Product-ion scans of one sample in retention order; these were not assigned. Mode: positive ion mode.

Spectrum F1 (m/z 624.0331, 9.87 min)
mass/charge,RelativeIntensity
331.9521,3
475.9973,4
477.9896,6
540.0074,12
558.0186,5
622.0292,100
624.0388,3

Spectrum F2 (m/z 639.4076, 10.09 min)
mass/charge,RelativeIntensity
232.0841,15
240.9428,17
248.0697,15
258.2467,15
261.0365,19
268.9477,18
272.0928,16
276.9076,17
278.9987,16
292.2435,18
301.1407,26
302.1388,15
339.2131,16
343.2154,17
359.2213,15
365.1351,24
365.2232,14
371.1541,16
407.9677,15
488.9762,18
500.2489,14
504.3251,15
505.1825,14
547.1819,15
565.2345,14
601.1800,14
614.2485,16
639.4044,100

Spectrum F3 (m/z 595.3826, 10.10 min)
mass/charge,RelativeIntensity
160.9929,10
195.0637,11
204.9782,9
236.0222,8
275.1573,8
297.2226,8
301.1440,18
301.2145,12
302.1445,14
313.2182,16
314.2163,12
315.1956,9
317.1992,8
321.2387,10
327.2322,8
328.2739,10
339.2807,8
340.9780,9
351.0535,8
378.9183,9
417.8228,10
463.1772,8
490.1549,13
515.2804,9
517.2902,11
524.8814,9
554.9886,8
595.3828,100

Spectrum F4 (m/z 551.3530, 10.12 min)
mass/charge,RelativeIntensity
97.9880,9
141.0655,8
142.0614,9
176.9833,8
182.9241,9
184.1035,8
200.0985,8
208.9761,8
215.0948,9
262.8444,9
277.2178,18
281.1376,14
301.1375,24
303.0664,9
313.1988,11
314.8615,8
326.1632,8
327.2306,13
334.9013,12
337.1641,11
426.2429,8
429.8866,9
438.1771,9
439.1430,9
449.1001,8
471.2201,8
498.1659,9
551.3572,100

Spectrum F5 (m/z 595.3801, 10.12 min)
mass/charge,RelativeIntensity
122.0167,9
159.1194,14
163.1286,9
225.1119,10
235.0582,10
251.0528,10
252.9050,9
282.0249,10
301.1376,10
303.1391,10
315.1915,13
317.1189,14
317.2061,13
319.2166,16
320.0143,9
337.1166,9
345.1937,10
349.2234,13
357.1729,10
359.0389,10
359.4379,11
386.9622,9
419.0141,11
428.9434,10
442.1974,10
518.2038,9
592.3569,10
595.3800,100

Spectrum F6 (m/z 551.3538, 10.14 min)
mass/charge,RelativeIntensity
97.0614,8
101.9828,7
170.0942,7
199.0866,7
207.8740,8
218.8982,8
223.1239,8
227.9389,7
237.1258,8
257.0533,7
272.2008,9
275.0417,8
279.0284,7
279.8125,9
279.9854,7
286.9295,9
301.1368,16
313.2092,8
315.1223,8
321.0533,7
327.2297,14
341.2138,7
371.2113,7
384.1051,8
390.1397,8
502.7547,7
532.0047,7
551.3559,100

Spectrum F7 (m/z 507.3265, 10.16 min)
mass/charge,RelativeIntensity
127.0428,18
136.9711,8
153.9763,9
155.0907,9
177.0890,11
182.1076,8
196.1172,8
224.0126,8
238.0449,8
238.2750,8
247.0499,8
257.2445,8
286.8521,11
290.9469,9
291.2895,11
295.0503,8
297.0681,10
317.6857,10
327.8488,10
328.2521,9
339.2256,8
346.9496,8
354.9147,8
366.1770,8
391.2290,13
401.1706,9
458.3639,8
507.3286,100

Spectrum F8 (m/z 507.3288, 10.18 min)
mass/charge,RelativeIntensity
111.0106,12
134.9500,12
150.9305,11
163.0296,12
171.0625,12
181.0576,11
188.9437,15
203.1070,10
211.0471,12
229.2101,11
231.0827,11
240.9951,10
257.1234,10
271.0804,12
289.6870,11
313.2620,12
323.0759,12
328.1909,11
344.1749,13
345.2267,11
375.6671,13
423.1049,10
461.1855,15
462.2533,10
464.2042,12
471.8759,11
485.0499,11
507.3273,100

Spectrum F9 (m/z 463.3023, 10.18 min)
mass/charge,RelativeIntensity
129.0898,13
136.9292,9
139.0213,12
141.0205,12
152.8938,9
170.8078,9
171.1223,12
176.9859,9
181.0523,11
185.1135,12
187.1284,9
227.1983,9
252.1499,10
258.2530,8
270.9855,11
276.9471,11
303.1826,10
316.1924,9
326.1451,12
327.2458,10
337.1691,8
369.0774,9
376.1836,8
401.1695,8
415.1979,8
417.1687,9
421.2180,8
463.3002,100

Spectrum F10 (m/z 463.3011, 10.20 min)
mass/charge,RelativeIntensity
129.0763,14
152.8929,16
157.0749,12
160.9953,12
167.0283,11
172.9944,13
174.1125,12
196.9839,11
216.0197,15
217.0493,11
230.9045,15
243.0701,11
250.8637,11
256.8716,12
268.1136,12
301.7873,11
307.2156,12
327.1797,11
335.2649,11
343.2094,12
345.1947,13
347.6685,13
356.4105,11
359.2644,12
393.1608,12
403.1729,13
410.0014,13
463.3001,100

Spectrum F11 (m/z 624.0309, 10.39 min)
mass/charge,RelativeIntensity
327.2303,5
393.9704,4
475.9970,3
477.9878,6
540.0054,15
558.0162,3
622.0293,100
624.0358,3

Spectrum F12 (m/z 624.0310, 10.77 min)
mass/charge,RelativeIntensity
327.2304,4
393.9685,5
455.9882,4
475.9943,3
477.9892,4
540.0049,11
541.0035,3
558.0148,5
622.0296,100
624.0344,4

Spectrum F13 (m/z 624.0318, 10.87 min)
mass/charge,RelativeIntensity
393.9706,3
413.9766,5
455.9834,4
475.9895,4
477.9893,5
540.0049,13
558.0149,5
622.0296,100

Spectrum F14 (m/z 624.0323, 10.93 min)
mass/charge,RelativeIntensity
393.9702,4
455.9878,3
475.9935,4
477.9901,5
540.0058,12
558.0145,6
622.0295,100
624.0295,4

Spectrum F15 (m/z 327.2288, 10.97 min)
mass/charge,RelativeIntensity
97.0966,6
107.0856,6
137.0130,6
153.0011,6
156.0924,6
164.0794,8
168.7952,6
171.0261,7
172.1123,7
186.1399,6
188.9764,7
213.1662,6
218.1548,7
221.2277,7
228.8882,7
239.9689,6
244.1001,6
244.9020,6
247.2493,7
249.2794,6
253.1134,6
273.1494,7
281.1074,6
288.1092,6
295.1595,7
308.2268,6
324.8863,6
327.2271,100

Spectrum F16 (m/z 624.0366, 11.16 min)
mass/charge,RelativeIntensity
393.9689,5
455.9848,6
475.9891,4
477.9879,6
540.0047,16
558.0204,7
622.0297,100
624.0312,4

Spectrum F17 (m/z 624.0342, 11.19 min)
mass/charge,RelativeIntensity
393.9722,6
455.9890,3
475.9945,3
477.9876,5
540.0084,15
558.0184,8
622.0294,100
624.0342,4

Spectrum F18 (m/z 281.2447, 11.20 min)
mass/charge,RelativeIntensity
97.0634,9
98.9565,11
111.0798,11
121.0280,11
131.0896,14
138.0878,11
149.0239,100
149.1338,9
156.8883,15
159.0844,12
163.0779,10
175.0424,9
181.1032,9
181.9656,10
184.1818,9
189.1597,10
192.9049,9
199.1465,9
211.8768,10
215.1415,9
222.1187,13
241.0972,9
243.2222,11
245.0235,10
245.2182,9
251.1474,11
264.1255,10
279.0917,9

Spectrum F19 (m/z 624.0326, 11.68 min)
mass/charge,RelativeIntensity
393.9687,3
455.9893,3
475.9953,3
477.9884,5
540.0065,13
558.0192,6
622.0307,100
624.0325,4

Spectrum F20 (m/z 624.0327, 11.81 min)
mass/charge,RelativeIntensity
393.9706,6
415.9697,6
455.9835,7
475.9944,5
477.9916,6
540.0033,14
558.0167,7
622.0283,100
624.0335,5

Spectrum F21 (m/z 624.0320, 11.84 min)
mass/charge,RelativeIntensity
393.9690,6
455.9869,6
475.9924,6
477.9884,6
540.0074,15
558.0145,4
622.0305,100
624.0342,3

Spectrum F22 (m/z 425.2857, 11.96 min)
mass/charge,RelativeIntensity
131.0037,20
143.0030,20
149.0429,19
158.9935,22
167.0401,18
172.9871,38
174.0121,30
174.9867,31
176.9872,51
177.9842,16
179.0000,15
181.0469,16
183.0452,28
184.9868,18
186.9992,20
187.0211,17
189.0075,47
199.0264,17
200.9925,16
203.0189,34
205.9896,15
223.0971,29
237.1134,16
247.0749,17
266.1156,17
341.1924,24
355.2324,16
425.2851,100

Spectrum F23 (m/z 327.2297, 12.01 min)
mass/charge,RelativeIntensity
100.9756,11
115.9661,10
126.9699,11
131.0849,11
135.1186,17
138.9955,11
149.0997,11
152.9495,12
174.9881,11
184.2059,10
192.8738,15
206.9264,11
210.8837,11
213.8778,11
215.8865,11
219.2012,12
220.9203,11
222.8526,11
224.0513,12
228.8922,11
243.8772,19
245.2225,11
247.8035,11
263.9540,10
265.2525,10
279.9023,11
325.2769,16
327.2276,100

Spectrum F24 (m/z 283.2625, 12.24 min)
mass/charge,RelativeIntensity
45.0405,17
109.0997,16
110.0431,19
116.9709,24
121.1016,31
134.0962,100
142.9985,23
159.0843,16
189.1296,17
192.8715,34
197.0258,16
201.1260,18
209.1370,23
210.1287,18
210.8877,19
211.1371,23
211.8825,22
215.8889,54
220.8680,48
228.8925,43
230.8651,30
233.8994,71
234.8997,23
235.8855,21
251.9133,19
257.2000,16
261.8174,17
261.8965,18

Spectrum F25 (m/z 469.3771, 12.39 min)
mass/charge,RelativeIntensity
140.0680,9
140.9826,9
152.9641,10
165.0866,9
170.9896,12
175.0027,10
185.0268,9
188.0064,9
189.0419,10
191.0615,9
201.0265,9
205.0320,9
212.0617,10
239.0978,9
254.9159,9
287.1760,47
296.8213,10
298.9380,11
298.9930,9
307.8567,10
322.9506,10
336.0258,11
339.1594,10
341.3189,10
434.5226,10
451.3095,10
467.3711,14
469.3762,100

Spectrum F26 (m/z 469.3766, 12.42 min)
mass/charge,RelativeIntensity
105.0364,9
107.0855,9
111.0566,9
128.0912,8
135.0446,8
140.0682,14
164.0437,8
165.1734,8
181.0548,8
184.9808,8
189.0108,11
205.0206,10
209.1655,11
224.0719,8
287.1732,39
289.1850,14
293.8426,9
303.1249,9
311.2035,9
329.1698,16
330.1717,13
339.2253,9
385.1573,8
397.2900,9
406.2144,9
411.3428,10
467.3599,12
469.3784,100

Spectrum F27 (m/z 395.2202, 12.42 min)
mass/charge,RelativeIntensity
115.9628,17
116.9749,28
130.9985,19
142.9979,20
145.0159,18
156.9803,24
157.0146,22
158.9948,33
160.9899,27
167.0358,19
170.9947,39
173.0092,64
174.9892,100
176.9869,18
181.0504,22
184.9846,30
185.0087,23
187.0028,23
187.0252,22
189.0049,67
191.0013,25
199.0035,19
199.0253,25
201.0394,19
209.0815,25
313.1651,23
331.1740,18
349.1898,17

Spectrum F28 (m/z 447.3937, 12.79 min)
mass/charge,RelativeIntensity
98.9742,14
105.0711,19
123.1192,12
132.9944,13
149.0226,100
150.0283,28
155.0216,11
155.9906,13
171.0599,13
174.9266,12
177.0943,14
187.0278,16
190.9682,12
192.0163,12
203.0277,12
203.0787,14
241.0754,12
267.0504,12
295.1596,14
325.0010,12
325.2591,12
339.1524,12
365.6790,14
372.6758,12
405.2259,15
445.3195,17
445.3671,14
445.4046,17

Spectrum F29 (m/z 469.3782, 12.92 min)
mass/charge,RelativeIntensity
104.9728,11
134.9986,6
135.0806,7
135.1233,8
154.9918,7
167.0309,7
171.0069,7
180.0454,6
185.0892,6
188.9957,7
204.0218,7
213.1198,6
219.0277,6
227.0276,7
244.0815,6
269.2052,7
280.1253,6
285.1625,7
287.1769,36
288.1808,9
310.8533,7
327.8256,8
329.1798,7
424.1320,6
466.5420,15
467.3635,10
467.5338,9
469.3796,100

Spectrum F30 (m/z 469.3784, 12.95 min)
mass/charge,RelativeIntensity
72.8902,6
104.9754,6
137.1294,6
140.0685,9
143.0840,6
157.0226,6
168.9245,5
172.9880,5
177.9524,6
189.0066,9
191.0177,6
199.0061,6
223.1032,7
258.1444,6
260.0482,6
272.1452,6
285.1649,5
287.1746,33
297.1334,5
300.9833,6
329.2685,6
343.1911,6
372.0966,7
376.1721,5
411.3188,5
445.9252,6
467.3541,6
469.3806,100

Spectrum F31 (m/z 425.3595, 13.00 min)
mass/charge,RelativeIntensity
126.9680,10
133.0522,19
133.0981,11
137.0618,10
149.0432,19
158.9740,12
170.9900,11
171.0443,12
173.0061,36
174.9907,16
177.0449,11
178.9827,16
187.0283,17
188.1167,10
189.1623,11
195.0674,12
197.0615,12
199.0085,13
199.0874,12
238.9751,10
275.2758,12
304.7702,10
317.8169,11
325.3272,11
343.1922,12
356.6808,10
410.2994,10
425.3612,100

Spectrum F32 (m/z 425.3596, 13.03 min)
mass/charge,RelativeIntensity
98.9644,11
131.0008,11
132.9944,11
140.0286,12
147.0071,14
155.0739,14
159.0309,17
168.9916,11
170.9903,23
171.0808,12
173.0081,13
174.9890,23
176.9830,18
179.0439,11
181.0470,14
189.0077,18
189.0279,12
190.9971,13
195.0699,11
196.0562,13
197.0397,11
199.0005,12
211.0799,11
239.1119,11
265.2604,12
303.2360,11
342.2234,11
425.3593,100

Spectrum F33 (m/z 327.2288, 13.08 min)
mass/charge,RelativeIntensity
98.9643,17
115.1107,14
115.9640,15
117.0037,15
117.9597,20
118.1504,17
118.9640,14
123.1147,16
124.0871,17
128.9640,22
141.8928,15
143.0839,15
148.0965,14
171.1248,16
192.8704,23
210.8819,18
213.1835,14
215.8898,25
220.8689,62
233.8999,19
240.8728,21
243.8848,36
256.8778,23
263.8839,20
264.8905,17
280.9140,23
314.0327,15
327.2282,100

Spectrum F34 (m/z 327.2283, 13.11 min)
mass/charge,RelativeIntensity
115.9655,11
128.9678,6
157.0250,7
174.8555,7
192.8768,9
207.1923,7
210.8839,20
211.1567,8
215.8879,11
219.8844,7
220.8624,28
228.8982,10
232.8597,7
233.8995,16
234.9010,10
234.9452,9
235.8922,8
238.8765,10
240.8739,7
240.9888,8
241.9896,7
250.9750,8
253.8959,7
261.8947,22
265.1501,7
281.1639,7
320.0779,9
327.2272,100

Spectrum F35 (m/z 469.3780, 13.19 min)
mass/charge,RelativeIntensity
104.9763,5
117.9646,5
121.1005,4
126.0209,5
140.0660,5
153.0177,4
161.0280,4
171.1144,6
179.0038,4
182.0163,4
202.7585,5
209.0720,4
214.9545,4
219.0333,5
287.1729,50
287.2292,4
288.1771,12
299.2887,4
312.9768,5
361.2021,5
362.2062,6
398.1978,4
403.1395,5
425.2497,4
439.3093,5
467.3499,10
467.5400,4
469.3770,100

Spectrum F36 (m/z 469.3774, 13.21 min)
mass/charge,RelativeIntensity
91.9735,5
104.9739,6
163.1360,5
166.9408,5
167.0307,5
167.1130,5
171.0014,5
176.9777,5
186.9787,5
190.9957,9
198.0649,5
203.0331,5
209.1885,5
213.1283,5
257.0945,6
281.0006,5
287.1743,52
288.1750,7
290.1843,5
330.1742,5
342.2400,5
367.1207,5
426.3754,6
452.4337,6
466.3219,5
467.3635,8
467.5455,6
469.3777,100

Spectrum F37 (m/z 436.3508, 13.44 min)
mass/charge,RelativeIntensity
109.1129,17
113.0366,12
116.9736,16
139.9838,17
149.0233,100
149.9991,15
168.0033,15
168.0703,12
169.0019,13
179.0080,12
184.9025,19
189.0037,12
191.0176,15
211.0846,14
222.0414,13
257.1902,13
270.3085,13
277.0628,13
277.2183,13
306.2216,45
307.2266,20
319.1328,15
324.2741,12
342.1643,12
364.2648,20
365.2669,12
396.4191,14
433.3758,12

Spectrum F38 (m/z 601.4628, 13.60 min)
mass/charge,RelativeIntensity
133.0907,7
137.0944,8
137.1340,10
140.9355,6
159.0566,7
179.1050,7
197.1150,7
206.8635,7
229.0897,8
232.0143,7
278.8922,7
281.0508,9
286.8184,7
314.3359,7
321.1459,7
322.8223,6
325.1479,8
331.1600,9
344.8168,6
425.2992,8
479.3275,8
491.4052,7
553.5047,7
554.3655,7
598.5360,7
599.4326,18
599.4779,7
601.4664,100

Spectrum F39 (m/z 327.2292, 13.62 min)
mass/charge,RelativeIntensity
95.0889,9
115.9640,9
116.9887,9
184.0171,10
194.1430,11
204.8605,9
207.1238,13
209.9512,9
210.8815,17
215.8877,10
217.8852,9
220.8667,13
224.0870,9
230.8582,12
233.8938,27
235.8870,10
238.8793,15
240.8994,10
243.8837,13
252.9204,9
256.2683,13
261.8915,11
264.9716,9
268.9964,9
284.2876,10
325.2129,15
325.2401,14
327.2297,100

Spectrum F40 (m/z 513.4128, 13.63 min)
mass/charge,RelativeIntensity
102.0892,3
104.9719,5
105.0670,2
171.1119,2
177.1445,2
185.0107,2
203.0220,3
217.1196,2
256.3123,2
257.2638,2
283.2712,4
287.1749,13
288.1812,6
303.0767,2
315.0553,2
401.0154,2
408.7909,2
418.2045,2
426.8091,3
469.2456,2
469.3748,34
470.3841,26
471.3806,4
476.4683,2
508.7716,2
510.6609,3
511.3571,3
513.4121,100

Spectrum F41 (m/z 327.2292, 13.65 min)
mass/charge,RelativeIntensity
114.0660,11
115.9653,13
116.9732,17
117.9582,11
148.0941,12
152.8954,12
158.9188,12
193.8521,12
193.9657,12
197.8804,14
210.8829,17
215.8876,19
218.8858,13
220.8667,12
222.8597,11
228.0829,11
233.8969,21
239.8831,11
241.9341,12
243.8858,16
251.9636,12
256.2613,13
266.9951,13
277.0177,11
284.2905,25
284.3320,14
325.3318,13
327.2269,100

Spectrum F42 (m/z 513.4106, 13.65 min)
mass/charge,RelativeIntensity
144.0844,2
173.0126,2
210.2249,2
224.0780,2
225.9595,2
227.0963,2
244.0938,2
256.2664,3
257.0978,2
258.1252,2
263.1215,2
283.2598,2
287.1737,14
288.1751,3
305.1495,2
313.0579,2
351.2729,2
403.2996,2
415.8380,2
443.2050,2
451.8674,2
469.1810,2
469.3779,22
470.3797,17
471.3831,5
477.4146,2
490.4714,2
513.4109,100

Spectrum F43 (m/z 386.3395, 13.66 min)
mass/charge,RelativeIntensity
110.1140,5
111.1195,4
121.0984,4
125.9563,4
133.9796,4
149.1361,5
157.0051,4
162.1348,5
184.1681,4
212.2066,4
220.1499,4
230.1439,4
257.1584,5
268.2598,4
282.2918,4
285.2854,4
286.0009,5
286.3137,4
322.1726,5
338.3377,4
341.3575,4
370.3114,5
370.3692,5
371.3138,6
372.3380,4
383.4368,4
384.3054,4
386.3418,100

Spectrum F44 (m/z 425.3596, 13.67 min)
mass/charge,RelativeIntensity
95.0509,3
116.9716,4
117.9837,3
130.9939,3
133.0532,3
135.1487,3
141.9924,3
147.1113,3
149.0450,8
155.1031,3
156.0027,3
160.9929,3
169.0071,3
172.9883,3
173.0045,3
174.9939,3
185.0058,5
186.0369,3
186.9727,3
189.0011,6
193.8275,3
195.0720,3
359.2032,4
360.2184,4
366.3141,3
414.0566,3
423.2432,3
425.3600,100

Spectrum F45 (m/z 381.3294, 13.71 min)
mass/charge,RelativeIntensity
99.9695,8
107.0856,7
144.9830,11
145.1027,7
154.1540,7
156.0975,8
160.1039,8
163.1413,8
172.9857,9
175.1134,7
186.1102,7
192.0301,9
197.1075,7
211.1218,35
212.1156,7
213.1431,7
215.2461,7
219.0630,7
230.1772,8
237.1194,7
312.3285,7
334.2722,9
342.3043,9
355.3345,8
358.3459,9
367.0640,10
379.3750,8
381.3271,100

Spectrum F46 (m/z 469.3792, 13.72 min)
mass/charge,RelativeIntensity
102.0732,1
104.9689,6
121.1028,1
131.0030,2
161.1013,1
173.0101,1
198.2189,2
214.2588,2
270.2400,1
287.1743,23
288.1776,3
289.1821,3
290.9774,1
305.1912,1
316.6627,1
334.1812,2
394.3678,1
394.7153,2
399.3612,1
423.3544,1
452.4780,1
455.9924,2
460.1914,1
465.2240,1
466.5272,3
467.3753,2
467.5383,3
469.3832,100

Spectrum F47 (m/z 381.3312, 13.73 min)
mass/charge,RelativeIntensity
100.0768,6
109.1171,6
123.1168,5
139.0353,5
147.1185,5
149.1313,8
174.9897,6
177.1657,6
186.1132,5
196.1174,6
197.1068,9
199.1267,7
203.0135,6
211.1246,16
212.1280,8
215.0480,6
224.2358,5
237.1166,6
247.1687,6
273.1954,5
276.7809,6
298.3097,5
312.3198,6
314.2197,5
340.3394,6
346.2653,6
365.2837,6
381.3256,100

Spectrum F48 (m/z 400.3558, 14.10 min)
mass/charge,RelativeIntensity
101.0974,8
115.9647,10
117.9560,8
129.0717,8
137.1362,7
143.0047,7
160.1164,9
162.1373,8
163.0169,8
165.1300,9
172.9838,7
186.9596,9
191.1082,9
207.0607,10
258.9336,9
280.3046,7
285.1173,7
286.2126,7
309.8304,9
351.9809,8
355.1813,8
361.1617,8
364.3456,9
373.9774,10
385.3290,7
397.3613,13
398.3398,12
400.3573,100

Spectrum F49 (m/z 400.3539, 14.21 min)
mass/charge,RelativeIntensity
100.9696,8
115.9622,9
147.1185,8
158.0355,11
159.1194,9
162.1324,9
163.0803,10
171.0111,8
172.1327,9
179.9360,8
185.0324,8
187.0224,8
187.1121,9
189.0284,7
189.1378,10
234.0201,10
244.1591,9
285.2721,8
292.9440,11
296.1747,9
343.2095,9
344.2783,8
357.1918,10
383.2214,8
386.3407,8
398.4287,8
398.7339,9
400.3572,100

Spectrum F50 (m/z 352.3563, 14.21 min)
mass/charge,RelativeIntensity
107.0897,16
114.1255,6
116.9694,6
147.0824,9
154.8433,7
161.9527,10
179.0732,9
184.1655,10
188.9984,6
197.0425,7
209.0938,7
214.2472,8
214.7916,8
219.8787,10
228.2301,7
247.1250,6
284.2937,9
287.2408,6
298.3235,8
306.2448,7
309.3201,7
313.2304,7
319.0442,7
320.1849,9
327.1115,9
350.2903,10
350.3312,16
352.3542,100

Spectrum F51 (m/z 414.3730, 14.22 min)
mass/charge,RelativeIntensity
107.0835,8
116.1087,10
119.0792,8
145.0093,8
151.0766,9
159.1252,11
163.1286,9
168.9865,10
187.1420,9
203.0957,13
205.0806,11
209.1312,7
245.1012,9
245.1696,10
246.1822,7
339.2989,8
348.1432,9
353.1682,10
354.3009,9
355.8704,7
357.3155,11
369.1424,8
377.3064,10
398.3474,15
399.2461,8
411.4388,8
412.3509,7
414.3724,100

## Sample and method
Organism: Homo sapiens
Mass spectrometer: maXis
This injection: blank injection
Study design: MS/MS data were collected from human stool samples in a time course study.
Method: maXis instrument, MS/MS
Material: stool
Study: Human Stool Study from Human Stool
Repository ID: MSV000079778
